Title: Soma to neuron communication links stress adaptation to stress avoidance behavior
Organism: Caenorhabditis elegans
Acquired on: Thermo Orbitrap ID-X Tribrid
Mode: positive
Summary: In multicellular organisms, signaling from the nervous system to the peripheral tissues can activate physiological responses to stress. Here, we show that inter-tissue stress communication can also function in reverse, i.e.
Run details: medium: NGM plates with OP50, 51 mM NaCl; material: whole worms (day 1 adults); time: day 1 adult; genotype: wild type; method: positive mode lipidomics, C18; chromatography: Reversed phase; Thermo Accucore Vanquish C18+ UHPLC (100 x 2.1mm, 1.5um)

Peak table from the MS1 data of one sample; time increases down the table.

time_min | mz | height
0.65 | 298.0966 | 1.4e6
0.65 | 283.1749 | 1.2e6
0.65 | 308.1338 | 1.1e6
0.65 | 344.2276 | 8.9e5
0.65 | 399.1548 | 8.7e5
0.65 | 574.2856 | 8.5e5
0.65 | 388.2538 | 8.2e5
0.65 | 291.1073 | 7.8e5
0.65 | 432.2799 | 7.5e5
0.65 | 284.1604 | 7.0e5
0.65 | 476.3062 | 6.5e5
0.65 | 327.2012 | 5.2e5
0.65 | 300.2015 | 4.9e5
0.65 | 257.1970 | 4.4e5
0.65 | 520.3324 | 4.4e5
0.65 | 490.2643 | 3.1e5
0.65 | 269.1380 | 2.2e5
0.65 | 282.0969 | 1.9e5
0.65 | 384.2378 | 1.8e5
0.67 | 416.2273 | 1.5e6
0.67 | 302.1960 | 1.0e6
0.67 | 268.2117 | 3.8e5
0.67 | 446.2381 | 3.0e5
0.67 | 504.2800 | 2.6e5
0.67 | 502.2991 | 2.1e5
0.67 | 253.1645 | 1.8e5
0.67 | 486.3423 | 1.6e5
0.67 | 520.2748 | 1.5e5
0.70 | 267.2429 | 1.4e6
0.70 | 616.3840 | 1.2e6
0.70 | 305.1569 | 7.2e5
0.70 | 541.3271 | 6.8e5
0.70 | 356.2695 | 6.1e5
0.70 | 255.2429 | 6.0e5
0.70 | 262.2375 | 4.8e5
0.70 | 270.2175 | 4.7e5
0.70 | 261.1306 | 4.5e5
0.70 | 349.1830 | 4.3e5
0.70 | 511.2802 | 3.8e5
0.70 | 314.1959 | 3.6e5
0.70 | 350.1806 | 3.5e5
0.70 | 254.2225 | 3.1e5
0.70 | 585.3527 | 2.8e5
0.70 | 258.1698 | 2.7e5
0.70 | 555.3428 | 2.4e5
0.70 | 273.2171 | 2.1e5
0.70 | 532.3471 | 1.5e5
0.72 | 258.1810 | 1.2e6
0.72 | 514.3159 | 1.0e6
0.72 | 518.3110 | 9.3e5
0.72 | 513.2955 | 9.2e5
0.72 | 321.1307 | 6.8e5
0.72 | 277.1049 | 5.8e5
0.72 | 519.1962 | 5.5e5
0.72 | 271.2377 | 4.4e5
0.72 | 453.2091 | 4.2e5
0.72 | 482.2358 | 3.2e5
0.72 | 253.2273 | 2.9e5
0.72 | 497.2355 | 2.4e5
0.72 | 452.2253 | 2.3e5
0.72 | 608.3298 | 2.2e5
0.72 | 293.1727 | 2.2e5
0.75 | 282.1212 | 1.8e6
0.75 | 252.1317 | 1.6e6
0.75 | 270.2036 | 9.9e5
0.77 | 354.1674 | 1.8e6
0.77 | 314.2324 | 1.5e6
0.77 | 585.3740 | 1.4e6
0.77 | 313.0892 | 1.2e6
0.77 | 267.1800 | 8.6e5
0.77 | 329.0632 | 6.7e5
0.77 | 272.2581 | 6.3e5
0.77 | 353.2181 | 6.1e5
0.77 | 272.1962 | 6.1e5
0.77 | 315.2039 | 5.5e5
0.77 | 258.2425 | 4.3e5
0.77 | 265.1957 | 4.2e5
0.77 | 275.1733 | 4.2e5
0.77 | 285.2534 | 3.8e5
0.77 | 285.2170 | 2.9e5
0.77 | 710.3618 | 2.9e5
0.77 | 455.3474 | 2.4e5
0.77 | 283.2378 | 2.4e5
0.77 | 283.1304 | 2.2e5
0.77 | 309.1680 | 2.1e5
0.77 | 342.2998 | 2.0e5
0.77 | 281.2221 | 2.0e5
0.77 | 299.1000 | 1.9e5
0.77 | 267.1200 | 1.9e5
0.77 | 265.1423 | 1.8e5
0.80 | 278.1854 | 1.2e6
0.80 | 529.3844 | 1.1e6
0.80 | 724.5101 | 1.1e6
0.80 | 260.2218 | 9.6e5
0.80 | 267.1563 | 8.0e5
0.80 | 270.2425 | 7.7e5
0.80 | 300.2167 | 7.2e5
0.80 | 427.1858 | 6.8e5
0.80 | 273.1668 | 6.7e5
0.80 | 602.3684 | 6.4e5
0.80 | 308.1337 | 6.2e5
0.80 | 284.1854 | 6.0e5
0.80 | 291.1071 | 4.9e5
0.80 | 298.2010 | 4.5e5
0.80 | 269.2221 | 3.6e5
0.80 | 374.2532 | 3.6e5
0.80 | 284.2582 | 2.9e5
0.80 | 398.2405 | 2.6e5
0.80 | 295.2378 | 2.3e5
0.80 | 342.2271 | 2.2e5
0.80 | 267.2064 | 2.2e5
0.80 | 281.2583 | 2.1e5
0.80 | 435.3329 | 2.0e5
0.80 | 252.2320 | 1.7e5
0.80 | 259.1533 | 1.5e5
0.82 | 393.2494 | 1.5e6
0.82 | 629.4002 | 1.3e6
0.82 | 399.1546 | 8.5e5
0.82 | 362.2534 | 6.0e5
0.82 | 630.3748 | 5.2e5
0.82 | 326.3051 | 4.8e5
0.82 | 386.2899 | 4.6e5
0.82 | 290.2323 | 4.2e5
0.82 | 372.2741 | 4.0e5
0.82 | 297.1417 | 3.9e5
0.82 | 322.2116 | 3.8e5
0.82 | 260.1854 | 3.6e5
0.82 | 288.2167 | 3.3e5
0.82 | 289.1409 | 3.2e5
0.82 | 259.2014 | 2.3e5
0.82 | 340.7456 | 1.8e5
0.82 | 296.2583 | 1.5e5
0.85 | 643.4160 | 1.3e6
0.85 | 258.2061 | 1.2e6
0.85 | 456.7927 | 7.7e5
0.85 | 302.2323 | 6.5e5
0.85 | 256.2269 | 5.8e5
0.85 | 610.3805 | 4.8e5
0.85 | 255.1590 | 4.6e5
0.85 | 372.2195 | 3.9e5
0.85 | 270.2062 | 3.6e5
0.85 | 254.2112 | 3.5e5
0.85 | 266.2324 | 3.5e5
0.85 | 274.2010 | 3.2e5
0.85 | 251.1640 | 3.1e5
0.85 | 268.2632 | 3.0e5
0.85 | 363.1945 | 2.7e5
0.85 | 284.2218 | 2.5e5
0.85 | 344.2792 | 2.2e5
0.85 | 374.2898 | 1.6e5
0.87 | 252.2167 | 9.0e5
0.87 | 406.7849 | 5.7e5
0.87 | 256.2085 | 5.3e5
0.87 | 256.1905 | 4.5e5
0.87 | 271.1901 | 4.0e5
0.87 | 286.2374 | 3.7e5
0.87 | 295.1902 | 3.7e5
0.87 | 812.5624 | 3.6e5
0.87 | 270.2789 | 3.1e5
0.87 | 289.2483 | 3.1e5
0.87 | 285.1694 | 3.0e5
0.87 | 266.2112 | 2.8e5
0.87 | 347.2478 | 2.7e5
0.87 | 257.1745 | 2.6e5
0.87 | 256.8502 | 2.1e5
0.87 | 362.1806 | 2.1e5
0.87 | 252.1956 | 2.0e5
0.87 | 304.2479 | 2.0e5
0.87 | 486.3055 | 1.9e5
0.87 | 912.5786 | 1.9e5
0.87 | 282.1697 | 1.9e5
0.87 | 257.1854 | 1.9e5
0.87 | 318.2636 | 1.8e5
0.87 | 353.2318 | 1.7e5
0.87 | 444.3313 | 1.7e5
0.87 | 448.2328 | 1.5e5
0.87 | 268.1904 | 1.5e5
0.87 | 266.2476 | 1.5e5
0.90 | 743.4321 | 9.1e5
0.90 | 316.2479 | 4.5e5
0.90 | 267.1952 | 4.0e5
0.90 | 250.1799 | 3.8e5
0.90 | 402.2845 | 3.7e5
0.90 | 279.1953 | 2.4e5
0.90 | 298.2374 | 2.1e5
0.90 | 350.2169 | 2.0e5
0.90 | 394.2437 | 1.6e5
0.92 | 511.4101 | 1.8e6
0.92 | 272.2218 | 8.3e5
0.92 | 253.1796 | 7.0e5
0.92 | 328.2479 | 5.7e5
0.92 | 499.3736 | 5.1e5
0.92 | 297.2058 | 3.8e5
0.92 | 328.2116 | 3.2e5
0.92 | 293.2109 | 3.0e5
0.92 | 274.2373 | 2.8e5
0.92 | 265.1797 | 2.6e5
0.92 | 280.1905 | 2.3e5
0.92 | 323.2213 | 2.2e5
0.92 | 254.1828 | 2.1e5
0.92 | 358.2948 | 2.1e5
0.92 | 351.2160 | 1.9e5
0.92 | 650.4119 | 1.7e5
0.92 | 250.1184 | 1.6e5
0.92 | 508.2663 | 1.6e5
0.92 | 576.3704 | 1.5e5
0.95 | 434.7796 | 8.9e5
0.95 | 598.3732 | 6.6e5
0.95 | 288.2530 | 6.2e5
0.95 | 316.2381 | 5.9e5
0.95 | 634.2940 | 5.1e5
0.95 | 868.5521 | 4.2e5
0.95 | 392.2276 | 3.6e5
0.95 | 334.2222 | 3.5e5
0.95 | 359.2062 | 3.4e5
0.95 | 285.2058 | 2.5e5
0.95 | 414.3209 | 2.1e5
0.95 | 376.2685 | 2.1e5
0.95 | 262.1799 | 2.0e5
0.95 | 299.2213 | 2.0e5
0.95 | 428.3368 | 1.9e5
0.95 | 360.2013 | 1.9e5
0.95 | 256.1985 | 1.7e5
0.95 | 263.1636 | 1.5e5
0.98 | 515.3949 | 4.0e5
0.98 | 527.3686 | 3.8e5
0.98 | 264.1955 | 3.6e5
0.98 | 262.2010 | 3.3e5
0.98 | 299.1850 | 3.2e5
0.98 | 339.2527 | 3.1e5
0.98 | 300.2530 | 2.8e5
0.98 | 337.2369 | 2.5e5
0.98 | 279.0931 | 2.4e5
0.98 | 379.2699 | 1.9e5
0.98 | 448.2906 | 1.7e5
0.98 | 384.2743 | 1.6e5
0.98 | 381.1881 | 1.6e5
1.00 | 574.2852 | 9.4e5
1.00 | 621.3717 | 6.3e5
1.00 | 368.3520 | 5.9e5
1.00 | 698.3891 | 4.9e5
1.00 | 467.2501 | 4.5e5
1.00 | 306.2061 | 4.0e5
1.00 | 325.2371 | 3.4e5
1.00 | 450.2693 | 3.1e5
1.00 | 311.2214 | 2.8e5
1.00 | 369.2270 | 2.2e5
1.00 | 387.1800 | 2.0e5
1.00 | 400.3050 | 1.7e5
1.00 | 327.2163 | 1.7e5
1.00 | 368.2793 | 1.6e5
1.03 | 255.1952 | 9.6e5
1.03 | 287.1750 | 7.6e5
1.03 | 701.3792 | 6.2e5
1.03 | 269.2109 | 5.0e5
1.03 | 330.2636 | 4.4e5
1.03 | 281.2109 | 4.0e5
1.03 | 419.3004 | 3.1e5
1.03 | 297.1330 | 3.1e5
1.03 | 322.1858 | 2.9e5
1.03 | 352.2327 | 2.6e5
1.03 | 314.2687 | 1.9e5
1.03 | 387.1929 | 1.7e5
1.03 | 455.2249 | 1.6e5
1.05 | 419.7744 | 1.8e6
1.05 | 504.3477 | 1.4e6
1.05 | 838.5414 | 1.2e6
1.05 | 477.3795 | 1.2e6
1.05 | 398.2406 | 7.9e5
1.05 | 452.2253 | 6.5e5
1.05 | 277.1432 | 6.0e5
1.05 | 328.2843 | 6.0e5
1.05 | 257.2109 | 3.6e5
1.05 | 267.1590 | 3.1e5
1.05 | 336.5677 | 2.8e5
1.05 | 384.3108 | 2.6e5
1.05 | 353.2684 | 2.5e5
1.05 | 341.2321 | 2.5e5
1.05 | 1007.6881 | 2.3e5
1.05 | 295.1537 | 2.1e5
1.05 | 408.2224 | 1.8e5
1.05 | 954.4970 | 1.8e5
1.05 | 392.2642 | 1.7e5
1.08 | 434.3116 | 4.5e5
1.08 | 463.2777 | 3.8e5
1.08 | 447.2567 | 3.6e5
1.08 | 912.5780 | 3.0e5
1.08 | 351.2525 | 2.3e5
1.08 | 398.3261 | 1.8e5
1.08 | 339.2161 | 1.7e5
1.08 | 337.2733 | 1.7e5
1.10 | 502.2644 | 7.5e5
1.10 | 812.4449 | 4.7e5
1.10 | 464.3018 | 3.2e5
1.10 | 486.2848 | 2.8e5
1.10 | 485.2379 | 2.6e5
1.10 | 507.2196 | 2.1e5
1.10 | 356.2429 | 2.1e5
1.13 | 432.2223 | 8.1e5
1.13 | 460.2895 | 4.9e5
1.13 | 340.2480 | 4.8e5
1.13 | 520.2746 | 3.3e5
1.13 | 301.1645 | 2.6e5
1.13 | 277.1794 | 2.0e5
1.15 | 448.2534 | 1.6e6
1.15 | 453.2089 | 4.4e5
1.15 | 358.2222 | 4.2e5
1.15 | 548.3740 | 3.5e5
1.15 | 414.9822 | 2.5e5
1.15 | 513.1791 | 2.3e5
1.15 | 279.1589 | 1.9e5
1.15 | 263.2003 | 1.7e5
1.18 | 432.2181 | 1.4e6
1.18 | 415.1873 | 1.1e6
1.18 | 545.3216 | 9.6e5
1.18 | 432.2124 | 7.4e5
1.18 | 531.1520 | 7.0e5
1.18 | 463.8010 | 6.0e5
1.18 | 269.1745 | 5.2e5
1.18 | 472.2687 | 5.1e5
1.18 | 415.2401 | 4.5e5
1.18 | 341.1956 | 3.9e5
1.18 | 415.1801 | 3.7e5
1.18 | 530.3434 | 3.4e5
1.18 | 476.2639 | 3.4e5
1.18 | 926.5938 | 3.3e5
1.18 | 415.2529 | 2.8e5
1.18 | 415.4386 | 2.7e5
1.18 | 446.2377 | 2.6e5
1.18 | 364.1964 | 2.0e5
1.18 | 327.1801 | 1.8e5
1.21 | 467.3477 | 7.3e5
1.21 | 279.1225 | 7.2e5
1.21 | 277.1068 | 6.9e5
1.21 | 250.1183 | 6.7e5
1.21 | 435.1982 | 5.9e5
1.21 | 458.2748 | 5.6e5
1.21 | 507.2810 | 5.5e5
1.21 | 501.2955 | 4.9e5
1.21 | 395.2057 | 4.8e5
1.21 | 598.3820 | 3.7e5
1.21 | 431.2057 | 3.4e5
1.21 | 335.2578 | 2.2e5
1.23 | 415.2257 | 1.7e6
1.23 | 314.3050 | 1.6e6
1.23 | 446.2533 | 1.4e6
1.23 | 268.2268 | 7.9e5
1.23 | 297.2422 | 4.4e5
1.23 | 281.1745 | 3.2e5
1.23 | 257.1382 | 2.7e5
1.23 | 286.2011 | 1.7e5
1.26 | 321.2422 | 5.2e5
1.26 | 283.2265 | 5.2e5
1.26 | 290.2111 | 3.4e5
1.26 | 397.7975 | 3.0e5
1.26 | 494.2867 | 2.6e5
1.26 | 672.3500 | 1.7e5
1.28 | 283.1901 | 5.2e5
1.28 | 334.2375 | 4.9e5
1.28 | 757.4474 | 4.3e5
1.28 | 293.2473 | 3.3e5
1.28 | 598.8836 | 2.2e5
1.31 | 387.1928 | 1.8e6
1.31 | 438.2609 | 5.7e5
1.31 | 266.2477 | 4.4e5
1.31 | 351.5775 | 1.8e5
1.31 | 474.2964 | 1.7e5
1.31 | 328.2116 | 1.6e5
1.31 | 337.2370 | 1.6e5
1.31 | 367.2473 | 1.6e5
1.31 | 377.3046 | 1.5e5
1.33 | 743.4321 | 7.7e5
1.33 | 307.2266 | 5.8e5
1.33 | 279.2316 | 2.7e5
1.33 | 289.2159 | 2.5e5
1.33 | 409.1748 | 2.4e5
1.33 | 251.1641 | 1.9e5
1.33 | 370.3314 | 1.7e5
1.33 | 299.1490 | 1.6e5
1.33 | 365.2683 | 1.6e5
1.36 | 513.8088 | 4.5e5
1.36 | 295.2266 | 3.8e5
1.36 | 641.4368 | 3.3e5
1.36 | 504.2797 | 2.6e5
1.36 | 1026.6101 | 2.5e5
1.36 | 263.0813 | 2.4e5
1.36 | 430.2697 | 2.4e5
1.36 | 358.2586 | 1.9e5
1.36 | 367.2841 | 1.7e5
1.36 | 261.1846 | 1.5e5
1.38 | 370.2949 | 4.7e5
1.38 | 265.2160 | 4.4e5
1.38 | 611.3898 | 2.7e5
1.38 | 500.2769 | 2.2e5
1.38 | 342.3000 | 1.9e5
1.38 | 372.2743 | 1.7e5
1.38 | 364.1883 | 1.6e5
1.41 | 304.2997 | 7.3e5
1.41 | 358.2949 | 3.3e5
1.41 | 408.2226 | 2.1e5
